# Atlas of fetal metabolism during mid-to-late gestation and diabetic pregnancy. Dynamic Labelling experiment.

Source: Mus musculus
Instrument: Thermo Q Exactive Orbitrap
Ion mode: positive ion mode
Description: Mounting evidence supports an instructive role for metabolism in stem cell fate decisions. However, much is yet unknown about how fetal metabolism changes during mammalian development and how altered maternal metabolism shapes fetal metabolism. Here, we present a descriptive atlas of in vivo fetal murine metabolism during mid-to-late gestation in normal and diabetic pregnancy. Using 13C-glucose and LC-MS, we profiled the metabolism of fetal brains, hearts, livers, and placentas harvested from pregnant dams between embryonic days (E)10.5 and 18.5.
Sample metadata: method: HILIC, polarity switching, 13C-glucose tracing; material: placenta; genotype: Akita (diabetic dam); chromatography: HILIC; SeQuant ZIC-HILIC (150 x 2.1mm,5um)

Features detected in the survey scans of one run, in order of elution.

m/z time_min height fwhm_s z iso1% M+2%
353.2055 5.57 1.2e4 52 - - -
332.1606 5.57 1.1e4 49 - - -
155.0810 5.57 1.0e4 16 - - -
351.0974 5.57 8.7e3 49 - - -
116.1070 5.57 8.5e3 46 - - -
236.0787 5.57 8.1e3 16 - - -
103.9301 5.57 8.0e3 19 - - -
282.0659 5.57 7.0e3 13 - - -
177.0540 5.57 6.9e3 42 - - -
125.0819 5.57 6.0e3 30 - - -
339.3437 5.57 5.4e3 36 - - -
242.7939 5.63 6.1e4 19 - - -
244.7912 5.63 4.1e4 19 - - -
168.8617 5.63 3.9e4 26 - - -
112.1081 5.63 2.9e4 36 - - -
226.8200 5.63 1.9e4 19 - - -
316.7257 5.63 1.9e4 10 - - -
246.7885 5.63 1.5e4 16 - - -
107.0704 5.63 1.5e4 49 - - -
152.8878 5.63 1.3e4 16 - - -
400.6680 5.63 1.3e4 19 - - -
227.0784 5.63 1.2e4 13 - - -
293.0619 5.63 1.1e4 13 - - -
262.0677 5.63 9.2e3 39 - - -
247.1278 5.63 9.2e3 29 - - -
81.0174 5.63 7.7e3 49 - - -
155.0698 5.63 7.3e3 46 - - -
189.1228 5.68 7.0e4 16 - - -
161.0914 5.68 3.8e4 13 - - -
486.5506 5.68 2.2e4 13 - - -
144.0651 5.68 2.2e4 23 - - -
126.0911 5.68 1.7e4 52 - - -
199.1687 5.68 1.3e4 49 - - -
195.0872 5.68 9.7e3 42 - - -
127.0864 5.68 5.7e3 46 - - -
284.0977 5.73 6.5e4 16 - - -
116.0761 5.73 5.5e4 19 - - -
98.9189 5.73 4.5e4 19 - - -
134.0809 5.73 4.0e4 16 - - -
209.0680 5.73 1.7e4 49 - - -
224.1120 5.73 1.3e4 29 - - -
128.1068 5.73 9.0e3 49 - - -
198.1120 5.73 7.4e3 46 - - -
248.1483 5.78 7.6e4 16 - - -
247.0567 5.78 7.4e4 13 - - -
90.0916 5.78 4.2e4 55 - - -
116.0636 5.78 4.0e4 16 - - -
191.9816 5.78 3.8e4 16 - - -
285.0124 5.78 3.5e4 13 - - -
95.0606 5.78 3.2e4 55 - - -
117.0766 5.78 3.1e4 16 - - -
322.9679 5.78 2.1e4 13 - - -
277.0937 5.78 1.9e4 52 - - -
215.1383 5.78 1.8e4 23 - - -
98.0602 5.78 1.5e4 16 - - -
156.1015 5.78 1.5e4 26 - - -
419.3135 5.78 1.4e4 49 - - -
73.0652 5.78 1.4e4 32 - - -
279.1579 5.78 1.2e4 45 - - -
114.0661 5.78 1.1e4 46 - - -
110.0601 5.78 1.1e4 49 - - -
242.1570 5.78 1.0e4 29 - - -
258.1325 5.78 1.0e4 39 - - -
391.1610 5.78 9.5e3 46 - - -
153.0906 5.78 8.8e3 42 - - -
97.0398 5.78 7.0e3 49 - - -
282.1183 5.84 7.8e4 13 - - -
276.1430 5.84 5.9e4 16 - - -
421.1716 5.84 3.6e4 58 1 28 -
306.7727 5.84 3.4e4 16 - - -
313.1421 5.84 2.9e4 55 - - -
280.2623 5.84 1.9e4 49 - - -
116.0562 5.84 1.9e4 16 - - -
123.0803 5.84 1.4e4 49 - - -
184.1326 5.84 1.2e4 19 - - -
376.2574 5.84 9.8e3 32 - - -
98.9844 5.84 9.6e3 13 - - -
247.0236 5.84 9.6e3 49 - - -
277.1981 5.84 8.7e3 49 - - -
243.9795 5.89 6.6e4 19 - - -
176.8679 5.89 3.6e4 13 - - -
229.1174 5.89 2.9e4 45 - - -
112.1088 5.89 2.9e4 26 - - -
261.1435 5.89 2.5e4 13 - - -
128.0703 5.89 2.2e4 16 - - -
229.1539 5.95 4.8e4 13 - - -
414.7415 6.00 5.4e4 13 - - -
112.1143 6.10 7.5e4 33 - - -
229.1175 6.39 5.8e4 19 - - -
221.0415 6.44 6.4e4 16 - - -
148.0963 6.44 3.2e4 13 - - -
156.0695 6.49 6.1e4 13 - - -
170.0571 6.49 5.3e4 13 - - -
234.9622 6.49 5.3e4 13 - - -
112.0871 6.49 3.6e4 22 - - -
110.0674 6.49 2.3e4 19 - - -
220.1171 6.49 1.9e4 13 - - -
198.9222 6.49 1.7e4 19 - - -
130.0860 6.49 1.6e4 32 - - -
99.0555 6.49 1.5e4 35 - - -
82.0524 6.49 1.3e4 16 - - -
255.0901 6.49 6.6e3 19 - - -
232.8409 6.55 5.4e4 19 - - -
298.8123 6.55 5.1e4 23 - - -
216.8672 6.55 4.3e4 23 - - -
309.1279 6.55 3.6e4 16 - - -
111.0685 6.55 3.4e4 16 - - -
231.9877 6.55 3.2e4 10 - - -
111.0554 6.55 3.0e4 29 - - -
138.9192 6.55 2.9e4 32 - - -
178.0583 6.55 2.7e4 29 - - -
141.1132 6.55 2.1e4 32 - - -
177.8783 6.55 2.0e4 19 - - -
316.7843 6.55 1.8e4 16 - - -
192.0496 6.55 1.8e4 16 - - -
810.1300 6.55 1.6e4 19 - - -
186.1232 6.55 1.5e4 32 - - -
138.0658 6.55 1.5e4 23 - - -
276.8305 6.55 1.5e4 16 - - -
115.0948 6.55 1.3e4 35 - - -
188.1276 6.55 1.3e4 16 - - -
161.9045 6.55 9.9e3 16 - - -
332.1606 6.55 9.1e3 19 - - -
107.0857 6.55 9.1e3 32 - - -
169.1220 6.55 6.7e3 16 - - -
219.0258 6.60 5.9e4 35 - - -
290.9058 6.60 5.2e4 13 - - -
144.9818 6.60 4.3e4 38 - - -
112.1162 6.60 2.8e4 35 - - -
249.0362 6.60 2.7e4 16 - - -
274.9320 6.60 2.6e4 13 - - -
300.8104 6.60 1.4e4 19 - - -
204.0861 6.60 1.1e4 32 - - -
222.0965 6.60 9.5e3 16 - - -
423.9801 6.66 7.5e4 16 - - -
84.0443 6.66 4.9e4 13 - - -
408.0062 6.66 3.5e4 10 - - -
158.1536 6.66 2.3e4 32 - - -
212.1053 6.66 2.1e4 16 - - -
112.1089 6.66 2.0e4 22 - - -
354.7784 6.66 1.9e4 19 - - -
144.0651 6.66 1.8e4 26 - - -
338.8048 6.66 1.2e4 19 - - -
117.0658 6.66 1.1e4 23 - - -
454.2402 6.66 1.0e4 16 - - -
173.1168 6.66 8.9e3 16 - - -
239.1483 6.66 8.7e3 13 - - -
230.2471 6.66 7.0e3 13 - - -
110.0965 6.66 6.8e3 32 - - -
228.0058 6.66 6.8e3 16 - - -
83.0859 6.66 6.7e3 19 - - -
154.0860 6.66 6.5e3 23 - - -
370.0506 6.71 6.4e4 13 - - -
132.1016 6.71 5.4e4 19 - - -
87.0555 6.71 4.9e4 10 - - -
174.1120 6.71 2.1e4 19 - - -
223.0804 6.71 1.8e4 23 - - -
282.8385 6.71 1.8e4 23 - - -
400.2425 6.71 1.5e4 29 - - -
169.0491 6.71 1.2e4 13 - - -
260.1709 6.71 9.5e3 16 - - -
111.0806 6.71 9.4e3 26 - - -
314.1455 6.71 8.0e3 13 - - -
111.0441 6.71 7.7e3 16 - - -
116.0343 6.76 5.6e4 13 - - -
171.0162 6.76 4.0e4 22 - - -
192.9980 6.76 3.8e4 10 - - -
155.0423 6.76 3.6e4 22 - - -
263.0730 6.76 1.3e4 19 - - -
280.2625 6.76 1.0e4 26 - - -
123.0439 6.76 8.9e3 13 - - -
111.1169 6.76 8.4e3 19 - - -
97.0650 6.76 7.7e3 29 - - -
114.0549 6.82 6.1e4 19 - - -
261.1434 6.82 5.5e4 13 - - -
260.9430 6.82 4.3e4 13 - - -
740.0246 6.82 3.6e4 13 - - -
212.0866 6.82 3.4e4 25 - - -
244.9693 6.82 3.3e4 16 - - -
224.9854 6.82 3.3e4 16 - - -
434.0742 6.82 3.2e4 16 - - -
155.1062 6.82 2.5e4 38 - - -
168.0053 6.82 2.4e4 16 - - -
724.0504 6.82 2.3e4 25 - - -
279.1904 6.82 1.4e4 19 - - -
250.0393 6.82 1.4e4 26 - - -
187.1259 6.82 1.3e4 29 - - -
273.1203 6.82 1.0e4 26 - - -
80.9542 6.82 7.8e3 26 - - -
686.0956 6.87 7.5e4 19 - - -
386.0439 6.87 6.9e4 13 - - -
73.7898 6.87 6.5e4 16 - - -
130.0537 6.87 6.4e4 22 - - -
542.0661 6.87 6.3e4 16 - - -
270.0633 6.87 6.3e4 16 - - -
174.0868 6.87 5.1e4 16 - - -
147.0809 6.87 4.8e4 16 - - -
524.0556 6.87 4.4e4 25 - - -
152.0314 6.87 4.3e4 22 - - -
156.0417 6.87 4.2e4 25 - - -
